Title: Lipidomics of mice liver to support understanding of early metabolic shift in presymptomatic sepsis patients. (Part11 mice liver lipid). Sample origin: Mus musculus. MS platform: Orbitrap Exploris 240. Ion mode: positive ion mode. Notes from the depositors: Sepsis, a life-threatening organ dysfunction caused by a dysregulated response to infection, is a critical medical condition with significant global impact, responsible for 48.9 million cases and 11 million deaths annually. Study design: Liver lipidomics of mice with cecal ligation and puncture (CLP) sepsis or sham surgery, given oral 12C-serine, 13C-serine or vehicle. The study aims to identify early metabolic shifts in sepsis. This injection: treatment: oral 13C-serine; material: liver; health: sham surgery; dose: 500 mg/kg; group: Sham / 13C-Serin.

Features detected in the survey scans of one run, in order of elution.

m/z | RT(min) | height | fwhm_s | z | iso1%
746.553 | 13.35 | 5.8e5 | 7 | - | -
686.572 | 13.35 | 5.7e5 | 3 | - | -
762.562 | 13.35 | 5.4e5 | 5 | - | -
605.585 | 13.35 | 5.3e5 | 3 | - | -
785.468 | 13.35 | 5.2e5 | 3 | - | -
879.648 | 13.35 | 5.1e5 | 6 | - | -
782.130 | 13.35 | 4.8e5 | 6 | - | -
691.528 | 13.35 | 4.7e5 | 3 | 1 | 70
772.460 | 13.35 | 4.3e5 | 5 | - | -
832.497 | 13.35 | 4.2e5 | 3 | - | -
973.924 | 13.35 | 3.7e5 | 7 | - | -
974.326 | 13.35 | 3.7e5 | 7 | - | -
816.268 | 13.35 | 3.6e5 | 4 | - | -
795.363 | 13.35 | 3.6e5 | 8 | - | -
913.236 | 13.35 | 3.6e5 | 3 | - | -
644.598 | 13.35 | 3.3e5 | 3 | - | -
908.238 | 13.36 | 2.6e6 | 3 | 1 | 74
565.567 | 13.36 | 1.3e6 | 6 | 1 | 43
638.656 | 13.36 | 1.0e6 | 6 | 1 | 40
806.598 | 13.36 | 8.8e5 | 10 | - | -
788.694 | 13.36 | 6.5e5 | 5 | - | -
817.482 | 13.36 | 6.1e5 | 3 | - | -
717.538 | 13.36 | 5.9e5 | 5 | - | -
985.730 | 13.36 | 5.5e5 | 9 | - | -
974.125 | 13.36 | 5.3e5 | 5 | - | -
985.933 | 13.36 | 5.1e5 | 5 | - | -
1212.894 | 13.36 | 5.0e5 | 6 | - | -
787.028 | 13.36 | 5.0e5 | 6 | - | -
798.368 | 13.36 | 4.9e5 | 8 | - | -
598.541 | 13.36 | 4.6e5 | 3 | - | -
757.561 | 13.36 | 4.5e5 | 4 | - | -
792.087 | 13.36 | 4.5e5 | 8 | - | -
762.458 | 13.36 | 4.3e5 | 6 | 3 | 130
796.696 | 13.36 | 4.2e5 | 7 | - | -
798.258 | 13.36 | 4.0e5 | 7 | - | -
806.483 | 13.36 | 3.8e5 | 5 | - | -
802.845 | 13.36 | 3.0e5 | 5 | - | -
587.549 | 13.36 | 2.8e5 | 5 | - | -
603.496 | 13.37 | 7.0e5 | 3 | - | -
848.509 | 13.37 | 7.0e5 | 5 | - | -
804.929 | 13.37 | 6.0e5 | 9 | - | -
795.031 | 13.37 | 5.2e5 | 5 | - | -
985.530 | 13.37 | 5.2e5 | 4 | - | -
1027.181 | 13.37 | 4.2e5 | 5 | - | -
875.646 | 13.37 | 4.1e5 | 4 | - | -
749.664 | 13.37 | 4.0e5 | 4 | - | -
834.288 | 13.37 | 3.9e5 | 5 | - | -
1222.250 | 13.37 | 3.9e5 | 14 | - | -
1213.398 | 13.37 | 3.5e5 | 4 | - | -
973.720 | 13.37 | 3.2e5 | 5 | - | -
962.115 | 13.37 | 3.2e5 | 7 | - | -
811.265 | 13.37 | 3.2e5 | 5 | - | -
1227.406 | 13.37 | 2.9e5 | 6 | - | -
570.458 | 13.37 | 2.8e5 | 12 | - | -
1227.658 | 13.37 | 2.6e5 | 7 | - | -
1008.949 | 13.37 | 2.6e5 | 6 | - | -
1198.218 | 13.39 | 8.8e5 | 29 | 1 | 53
1164.283 | 13.39 | 8.3e5 | 7 | 1 | 90
748.621 | 13.39 | 5.3e5 | 5 | - | -
799.923 | 13.39 | 5.2e5 | 5 | - | -
1224.247 | 13.39 | 4.8e5 | 12 | 1 | 66
802.633 | 13.39 | 4.5e5 | 5 | - | -
1256.427 | 13.39 | 3.8e5 | 3 | - | -
824.278 | 13.39 | 3.7e5 | 7 | - | -
1256.187 | 13.39 | 3.6e5 | 7 | 1 | 88
1241.918 | 13.39 | 3.6e5 | 6 | - | -
997.541 | 13.39 | 3.4e5 | 5 | - | -
1132.274 | 13.39 | 2.8e5 | 8 | 1 | 113
1138.251 | 13.40 | 2.6e6 | 5 | 1 | 49
1190.316 | 13.40 | 2.2e6 | 6 | 1 | 109
1086.249 | 13.40 | 1.7e6 | 5 | 1 | 94
1051.155 | 13.40 | 1.6e6 | 5 | 1 | 59
1050.151 | 13.40 | 1.4e6 | 5 | - | -
758.222 | 13.40 | 1.1e6 | 4 | 1 | 74
1065.133 | 13.40 | 9.2e5 | 5 | 1 | 101
772.582 | 13.40 | 7.5e5 | 3 | - | -
814.599 | 13.40 | 6.3e5 | 10 | - | -
843.623 | 13.40 | 5.4e5 | 12 | 3 | 81
1195.313 | 13.40 | 5.3e5 | 5 | - | -
1028.179 | 13.40 | 5.1e5 | 5 | - | -
1008.747 | 13.40 | 4.9e5 | 5 | - | -
785.248 | 13.40 | 4.7e5 | 6 | 2 | 59
804.488 | 13.40 | 4.3e5 | 9 | - | -
1242.169 | 13.40 | 4.1e5 | 5 | - | -
829.058 | 13.40 | 3.9e5 | 3 | - | -
1157.183 | 13.40 | 3.5e5 | 3 | - | -
704.618 | 13.40 | 3.5e5 | 7 | - | -
853.301 | 13.40 | 2.6e5 | 6 | 3 | 153
1242.420 | 13.40 | 2.2e5 | 5 | - | -
662.572 | 13.41 | 2.7e6 | 8 | 1 | 47
667.528 | 13.41 | 2.4e6 | 9 | 1 | 45
1193.315 | 13.41 | 1.9e6 | 6 | - | -
804.592 | 13.41 | 1.3e6 | 5 | - | -
1049.156 | 13.41 | 1.3e6 | 5 | - | -
683.501 | 13.41 | 1.0e6 | 9 | 1 | 46
780.590 | 13.41 | 6.5e5 | 3 | 1 | 58
1254.280 | 13.41 | 5.3e5 | 15 | - | -
1020.758 | 13.41 | 4.6e5 | 5 | - | -
853.470 | 13.41 | 3.3e5 | 4 | - | -
939.499 | 13.41 | 3.1e5 | 4 | - | -
1032.568 | 13.41 | 2.7e5 | 5 | - | -
1020.157 | 13.41 | 2.6e5 | 4 | - | -
468.389 | 13.41 | 2.4e5 | 10 | - | -
1285.951 | 13.41 | 2.4e5 | 5 | - | -
800.671 | 13.41 | 2.4e5 | 4 | - | -
1195.221 | 13.42 | 2.1e6 | 29 | 1 | 111
1032.166 | 13.42 | 5.1e5 | 6 | - | -
800.268 | 13.42 | 4.6e5 | 3 | - | -
1020.557 | 13.42 | 3.9e5 | 3 | - | -
863.311 | 13.42 | 3.5e5 | 5 | - | -
802.268 | 13.42 | 2.7e5 | 3 | - | -
1031.766 | 13.42 | 2.4e5 | 4 | - | -
742.556 | 13.43 | 4.8e5 | 10 | - | -
1043.774 | 13.43 | 4.8e5 | 4 | - | -
630.515 | 13.43 | 4.3e5 | 4 | - | -
1222.326 | 13.43 | 2.5e5 | 9 | - | -
954.302 | 13.43 | 2.4e5 | 3 | - | -
1034.379 | 13.44 | 4.9e5 | 3 | 1 | 76
758.999 | 13.44 | 4.2e5 | 3 | - | -
962.317 | 13.44 | 3.0e5 | 3 | - | -
1055.183 | 13.44 | 3.0e5 | 7 | - | -
882.324 | 13.44 | 2.9e5 | 6 | - | -
750.707 | 13.44 | 2.9e5 | 5 | - | -
1055.585 | 13.44 | 2.7e5 | 5 | - | -
734.123 | 13.44 | 2.7e5 | 4 | - | -
1225.325 | 13.44 | 2.4e5 | 5 | - | -
1314.723 | 13.44 | 2.2e5 | 7 | - | -
1055.784 | 13.44 | 2.1e5 | 3 | - | -
1300.462 | 13.44 | 2.0e5 | 5 | - | -
1066.991 | 13.45 | 5.2e5 | 3 | - | -
1055.383 | 13.45 | 4.3e5 | 3 | - | -
750.850 | 13.45 | 4.2e5 | 6 | - | -
1066.792 | 13.45 | 3.3e5 | 3 | - | -
872.816 | 13.45 | 2.7e5 | 5 | - | -
1329.226 | 13.45 | 2.7e5 | 5 | - | -
1328.978 | 13.45 | 2.5e5 | 5 | - | -
1314.470 | 13.45 | 2.1e5 | 3 | - | -
1114.354 | 13.45 | 1.9e5 | 5 | - | -
774.636 | 13.46 | 5.4e5 | 7 | 1 | 48
368.425 | 13.46 | 4.2e5 | 20 | 1 | 33
767.289 | 13.46 | 2.7e5 | 5 | - | -
882.158 | 13.46 | 2.6e5 | 4 | - | -
1054.980 | 13.46 | 1.9e5 | 3 | - | -
452.394 | 13.46 | 1.9e5 | 9 | - | -
848.271 | 13.47 | 1.1e6 | 7 | - | -
850.270 | 13.47 | 7.4e5 | 7 | - | -
891.998 | 13.47 | 4.4e5 | 7 | - | -
1090.008 | 13.47 | 4.0e5 | 4 | - | -
1078.599 | 13.47 | 3.9e5 | 5 | - | -
902.006 | 13.47 | 3.9e5 | 3 | - | -
1078.800 | 13.47 | 3.7e5 | 4 | - | -
792.306 | 13.47 | 3.5e5 | 4 | - | -
759.142 | 13.47 | 3.4e5 | 5 | - | -
1125.234 | 13.47 | 3.3e5 | 3 | - | -
1343.743 | 13.47 | 3.1e5 | 6 | - | -
1090.409 | 13.47 | 2.9e5 | 5 | - | -
892.165 | 13.47 | 2.8e5 | 5 | - | -
1358.001 | 13.47 | 2.8e5 | 3 | - | -
792.021 | 13.47 | 2.4e5 | 4 | - | -
852.268 | 13.47 | 2.1e5 | 4 | - | -
930.691 | 13.47 | 2.1e5 | 4 | 3 | 179
1140.205 | 13.48 | 5.6e5 | 3 | 1 | 96
1101.817 | 13.48 | 4.8e5 | 5 | - | -
1078.398 | 13.48 | 4.0e5 | 3 | - | -
580.567 | 13.48 | 3.5e5 | 3 | - | -
1113.424 | 13.48 | 3.5e5 | 4 | - | -
1089.807 | 13.48 | 3.1e5 | 3 | - | -
1387.275 | 13.48 | 3.0e5 | 4 | - | -
1101.416 | 13.48 | 2.8e5 | 3 | - | -
783.731 | 13.48 | 2.8e5 | 4 | - | -
1102.201 | 13.48 | 2.7e5 | 5 | - | -
602.548 | 13.48 | 2.6e5 | 3 | - | -
496.421 | 13.48 | 2.5e5 | 11 | - | -
1113.827 | 13.48 | 2.4e5 | 5 | - | -
581.569 | 13.48 | 2.3e5 | 3 | - | -
361.366 | 13.48 | 2.1e5 | 9 | - | -
1344.241 | 13.48 | 2.1e5 | 6 | - | -
1174.286 | 13.48 | 2.0e5 | 4 | - | -
809.038 | 13.48 | 2.0e5 | 3 | - | -
911.848 | 13.48 | 1.9e5 | 3 | - | -
432.280 | 13.48 | 1.9e5 | 5 | - | -
967.212 | 13.49 | 2.1e6 | 3 | 1 | 86
1119.223 | 13.49 | 8.7e5 | 4 | 1 | 89
1011.251 | 13.49 | 7.6e5 | 4 | - | -
1118.222 | 13.49 | 7.6e5 | 5 | - | -
1176.291 | 13.49 | 7.0e5 | 5 | 1 | 90
1086.348 | 13.49 | 5.6e5 | 2 | 1 | 55
1025.263 | 13.49 | 4.9e5 | 4 | - | -
879.158 | 13.49 | 4.9e5 | 3 | 1 | 35
1010.249 | 13.49 | 4.7e5 | 6 | - | -
808.748 | 13.49 | 4.6e5 | 3 | - | -
1067.192 | 13.49 | 3.8e5 | 5 | - | -
1156.185 | 13.49 | 3.8e5 | 7 | 1 | 97
911.679 | 13.49 | 3.5e5 | 3 | - | -
1155.183 | 13.49 | 3.2e5 | 7 | - | -
783.872 | 13.49 | 2.8e5 | 6 | - | -
1402.290 | 13.49 | 2.6e5 | 4 | - | -
800.456 | 13.49 | 2.1e5 | 5 | - | -
897.663 | 13.49 | 2.1e5 | 4 | - | -
800.598 | 13.49 | 2.1e5 | 3 | - | -
1090.610 | 13.49 | 1.9e5 | 5 | - | -
1084.344 | 13.50 | 4.5e5 | 6 | - | -
576.535 | 13.50 | 3.6e5 | 7 | - | -
940.535 | 13.50 | 3.4e5 | 3 | - | -
901.839 | 13.50 | 3.2e5 | 5 | 3 | 83
1122.219 | 13.50 | 3.1e5 | 4 | - | -
959.712 | 13.50 | 2.6e5 | 4 | - | -
850.670 | 13.50 | 2.6e5 | 7 | - | -
724.536 | 13.50 | 2.6e5 | 11 | - | -
1113.224 | 13.50 | 2.1e5 | 3 | - | -
824.652 | 13.52 | 7.5e5 | 5 | 1 | 51
950.203 | 13.52 | 6.5e5 | 5 | 1 | 40
224.128 | 13.52 | 4.2e5 | 19 | - | -
964.781 | 13.52 | 4.0e5 | 8 | - | -
1159.858 | 13.52 | 3.8e5 | 3 | - | -
730.574 | 13.52 | 3.4e5 | 5 | - | -
590.551 | 13.52 | 3.2e5 | 6 | - | -
808.890 | 13.52 | 3.2e5 | 3 | - | -
278.893 | 13.52 | 2.6e5 | 10 | - | -
1103.195 | 13.52 | 2.2e5 | 4 | - | -
817.193 | 13.53 | 1.7e6 | 4 | 1 | 81
548.504 | 13.53 | 1.6e6 | 8 | 1 | 39
629.512 | 13.53 | 1.5e6 | 4 | 1 | 42
624.556 | 13.53 | 1.5e6 | 4 | 1 | 40
862.288 | 13.53 | 1.3e6 | 3 | - | -
863.288 | 13.53 | 1.2e6 | 3 | 1 | 79
945.199 | 13.53 | 1.2e6 | 4 | 1 | 95
929.223 | 13.53 | 9.0e5 | 3 | - | -
998.293 | 13.53 | 8.3e5 | 4 | 1 | 96
288.922 | 13.53 | 7.0e5 | 20 | - | -
645.486 | 13.53 | 6.3e5 | 4 | - | -
951.287 | 13.53 | 4.5e5 | 4 | - | -
806.606 | 13.53 | 4.3e5 | 5 | - | -
950.285 | 13.53 | 3.8e5 | 3 | - | -
338.342 | 13.53 | 3.8e5 | 14 | - | -
1125.032 | 13.53 | 2.8e5 | 4 | - | -
540.447 | 13.53 | 2.4e5 | 6 | - | -
616.463 | 13.53 | 1.9e5 | 8 | - | -
707.501 | 13.54 | 1.9e6 | 3 | - | -
980.333 | 13.54 | 1.7e6 | 4 | - | -
982.332 | 13.54 | 1.3e6 | 4 | 1 | 55
930.218 | 13.54 | 8.5e5 | 3 | - | -
931.222 | 13.54 | 8.4e5 | 3 | - | -
714.602 | 13.54 | 5.3e5 | 4 | 1 | 55
728.619 | 13.54 | 3.9e5 | 3 | - | -
1284.273 | 13.54 | 3.4e5 | 5 | 1 | 106
684.203 | 13.54 | 3.4e5 | 12 | - | -
1297.343 | 13.54 | 2.2e5 | 3 | 1 | 94
1446.157 | 13.54 | 2.2e5 | 5 | 1 | 123
1388.191 | 13.55 | 4.5e5 | 3 | 1 | 104
563.444 | 13.55 | 3.9e5 | 3 | - | -
1386.194 | 13.55 | 3.1e5 | 3 | - | -
717.542 | 13.55 | 3.1e5 | 3 | - | -
350.892 | 13.55 | 2.8e5 | 10 | - | -
1058.255 | 13.56 | 1.6e6 | 5 | 1 | 87
909.280 | 13.56 | 1.2e6 | 3 | 1 | 91
1007.343 | 13.56 | 6.7e5 | 3 | - | -
753.565 | 13.56 | 5.8e5 | 3 | - | -
523.451 | 13.56 | 3.5e5 | 3 | - | -
969.733 | 13.56 | 2.5e5 | 4 | - | -
989.244 | 13.57 | 2.6e6 | 5 | 1 | 27
1008.360 | 13.57 | 1.6e6 | 3 | 1 | 93
908.279 | 13.57 | 1.1e6 | 3 | - | -
890.235 | 13.57 | 8.0e5 | 8 | 1 | 77
300.145 | 13.57 | 5.5e5 | 22 | - | -
1175.283 | 13.57 | 4.5e5 | 3 | - | -
710.519 | 13.57 | 3.2e5 | 14 | - | -
512.415 | 13.57 | 2.4e5 | 10 | - | -
1038.320 | 13.58 | 2.3e6 | 3 | 1 | 90
650.572 | 13.58 | 1.0e6 | 4 | 1 | 55
686.441 | 13.58 | 5.1e5 | 19 | - | -
671.501 | 13.58 | 5.0e5 | 3 | - | -
893.298 | 13.59 | 1.6e6 | 3 | 1 | 81
892.298 | 13.59 | 1.5e6 | 3 | - | -
903.656 | 13.59 | 1.1e6 | 5 | - | -
268.978 | 13.60 | 1.5e6 | 4 | - | -
688.587 | 13.60 | 1.3e6 | 3 | 1 | 57
1372.360 | 13.60 | 1.2e6 | 3 | - | -
287.086 | 13.60 | 1.1e6 | 3 | - | -
227.452 | 13.60 | 1.0e6 | 3 | - | -
800.653 | 13.60 | 9.5e5 | 5 | - | -
371.101 | 13.60 | 7.4e5 | 7 | - | -
1160.342 | 13.60 | 7.1e5 | 4 | 1 | 111
758.569 | 13.60 | 6.3e5 | 5 | - | -
359.029 | 13.61 | 2.7e6 | 4 | 1 | 23
1173.339 | 13.61 | 2.5e6 | 4 | - | -
1148.460 | 13.61 | 2.4e6 | 4 | - | -
299.062 | 13.61 | 2.4e6 | 3 | - | -
355.070 | 13.61 | 2.1e6 | 4 | - | -
1197.220 | 13.61 | 1.9e6 | 8 | - | -
1111.288 | 13.61 | 1.8e6 | 4 | - | -
1150.157 | 13.61 | 1.7e6 | 3 | - | -
285.010 | 13.61 | 1.6e6 | 4 | - | -
286.586 | 13.61 | 1.1e6 | 3 | - | -
286.836 | 13.61 | 1.1e6 | 3 | - | -
1370.360 | 13.61 | 9.6e5 | 5 | 1 | 76
1132.307 | 13.61 | 7.3e5 | 3 | - | -
445.120 | 13.61 | 5.3e5 | 5 | - | -
1194.220 | 13.63 | 2.1e6 | 9 | - | -
1172.340 | 13.63 | 1.3e6 | 3 | - | -
953.302 | 13.64 | 1.9e6 | 4 | - | -
1250.284 | 13.64 | 1.6e6 | 14 | 1 | 121
980.333 | 13.64 | 1.5e6 | 3 | - | -
709.515 | 13.64 | 1.3e6 | 31 | - | -
981.333 | 13.65 | 1.6e6 | 7 | 1 | 96
818.194 | 13.65 | 9.2e5 | 3 | - | -
628.588 | 13.65 | 8.4e5 | 3 | - | -
1118.224 | 13.65 | 7.9e5 | 3 | 1 | 93
693.566 | 13.65 | 6.2e5 | 3 | - | -
1298.342 | 13.65 | 5.3e5 | 5 | - | -
945.199 | 13.65 | 4.1e5 | 3 | - | -
551.504 | 13.66 | 2.5e6 | 3 | 1 | 44
1163.283 | 13.66 | 1.5e6 | 9 | 1 | 116
816.648 | 13.66 | 1.3e6 | 7 | 1 | 70
1177.292 | 13.66 | 6.4e5 | 10 | - | -
1156.186 | 13.66 | 3.6e5 | 3 | - | -
1211.273 | 13.66 | 3.3e5 | 3 | - | -
1162.280 | 13.67 | 1.2e6 | 9 | - | -
1175.286 | 13.67 | 4.3e5 | 3 | - | -
440.358 | 13.67 | 2.6e5 | 4 | - | -
616.463 | 13.67 | 2.5e5 | 5 | - | -
1186.018 | 13.68 | 2.5e6 | 3 | 1 | 88
708.512 | 13.68 | 2.3e6 | 37 | - | -
1132.273 | 13.68 | 1.3e6 | 4 | 1 | 102
1223.250 | 13.68 | 3.2e5 | 4 | - | -
842.664 | 13.68 | 3.2e5 | 5 | - | -
1206.296 | 13.68 | 3.1e5 | 6 | 1 | 66
1300.340 | 13.68 | 2.8e5 | 7 | - | -
1255.281 | 13.69 | 3.4e5 | 5 | - | -
1431.239 | 13.69 | 2.3e5 | 5 | - | -
912.272 | 13.69 | 2.2e5 | 7 | - | -
282.905 | 13.69 | 2.0e5 | 5 | - | -
710.395 | 13.69 | 1.9e5 | 5 | - | -
1387.194 | 13.70 | 2.6e6 | 7 | 1 | 109
1386.193 | 13.70 | 1.9e6 | 7 | - | -
1442.256 | 13.70 | 1.5e6 | 5 | 1 | 138
782.608 | 13.70 | 3.7e5 | 3 | - | -
1284.275 | 13.70 | 3.5e5 | 9 | - | -
1414.220 | 13.70 | 3.3e5 | 5 | 1 | 139
1268.251 | 13.70 | 2.6e5 | 3 | 1 | 107
1265.338 | 13.70 | 2.5e5 | 5 | - | -
1429.240 | 13.70 | 2.0e5 | 3 | 1 | 118
313.274 | 13.71 | 2.3e6 | 4 | 1 | 21
668.616 | 13.71 | 1.8e6 | 7 | 1 | 52
679.482 | 13.71 | 1.2e6 | 4 | - | -
1228.009 | 13.71 | 7.3e5 | 3 | 1 | 107
747.469 | 13.71 | 6.6e5 | 4 | 1 | 54
675.470 | 13.71 | 5.9e5 | 3 | 1 | 48
815.456 | 13.71 | 4.3e5 | 3 | 1 | 54
565.567 | 13.71 | 3.9e5 | 15 | - | -
702.489 | 13.71 | 3.8e5 | 6 | - | -
964.780 | 13.71 | 3.3e5 | 10 | - | -
665.495 | 13.71 | 2.5e5 | 5 | - | -
1400.301 | 13.71 | 2.0e5 | 5 | - | -
470.369 | 13.71 | 2.0e5 | 14 | - | -
350.255 | 13.71 | 2.0e5 | 8 | - | -
1402.301 | 13.71 | 1.9e5 | 8 | - | -
425.364 | 13.71 | 1.9e5 | 5 | - | -
680.480 | 13.72 | 2.5e6 | 33 | 1 | 47
1262.049 | 13.72 | 1.2e6 | 3 | 1 | 85
992.738 | 13.72 | 3.2e5 | 7 | - | -
753.486 | 13.72 | 2.9e5 | 3 | - | -
1174.285 | 13.72 | 2.7e5 | 5 | - | -
978.759 | 13.72 | 2.1e5 | 7 | - | -
690.603 | 13.73 | 2.3e6 | 4 | 1 | 45
704.619 | 13.73 | 1.7e6 | 4 | 1 | 58
950.324 | 13.73 | 1.6e6 | 3 | 1 | 85
1339.189 | 13.73 | 7.9e5 | 3 | 1 | 78
964.334 | 13.73 | 7.0e5 | 3 | 1 | 68
978.354 | 13.73 | 6.4e5 | 3 | 1 | 98
936.750 | 13.73 | 2.9e5 | 10 | - | -
781.579 | 13.73 | 2.3e5 | 8 | - | -
1324.173 | 13.75 | 9.7e5 | 3 | 1 | 131
1288.067 | 13.75 | 8.7e5 | 3 | 1 | 79
688.585 | 13.75 | 6.2e5 | 3 | - | -
1338.191 | 13.75 | 5.2e5 | 3 | - | -
1208.286 | 13.75 | 4.9e5 | 8 | 1 | 77
523.451 | 13.75 | 3.0e5 | 5 | - | -
729.499 | 13.75 | 2.6e5 | 6 | - | -
570.458 | 13.75 | 2.6e5 | 15 | - | -
652.587 | 13.75 | 2.6e5 | 4 | - | -
693.567 | 13.76 | 1.6e6 | 3 | 1 | 44
908.278 | 13.76 | 9.0e5 | 8 | 1 | 78
929.223 | 13.76 | 8.3e5 | 5 | - | -
759.567 | 13.76 | 4.2e5 | 8 | - | -
484.384 | 13.76 | 2.8e5 | 15 | - | -
258.098 | 13.76 | 2.6e5 | 16 | - | -
1193.237 | 13.76 | 1.9e5 | 8 | - | -
889.232 | 13.77 | 2.2e6 | 4 | 1 | 69
621.546 | 13.77 | 1.9e6 | 3 | 1 | 47
694.634 | 13.77 | 1.4e6 | 5 | 1 | 49
711.515 | 13.77 | 1.4e6 | 4 | 1 | 46
931.220 | 13.77 | 1.1e6 | 4 | 1 | 46
946.200 | 13.77 | 8.9e5 | 4 | 1 | 77
930.220 | 13.77 | 8.2e5 | 4 | - | -
945.199 | 13.77 | 7.3e5 | 5 | - | -
701.486 | 13.77 | 6.2e5 | 3 | - | -
688.610 | 13.77 | 5.9e5 | 3 | - | -
1446.157 | 13.77 | 5.6e5 | 5 | 1 | 132
1023.218 | 13.77 | 4.6e5 | 3 | - | -
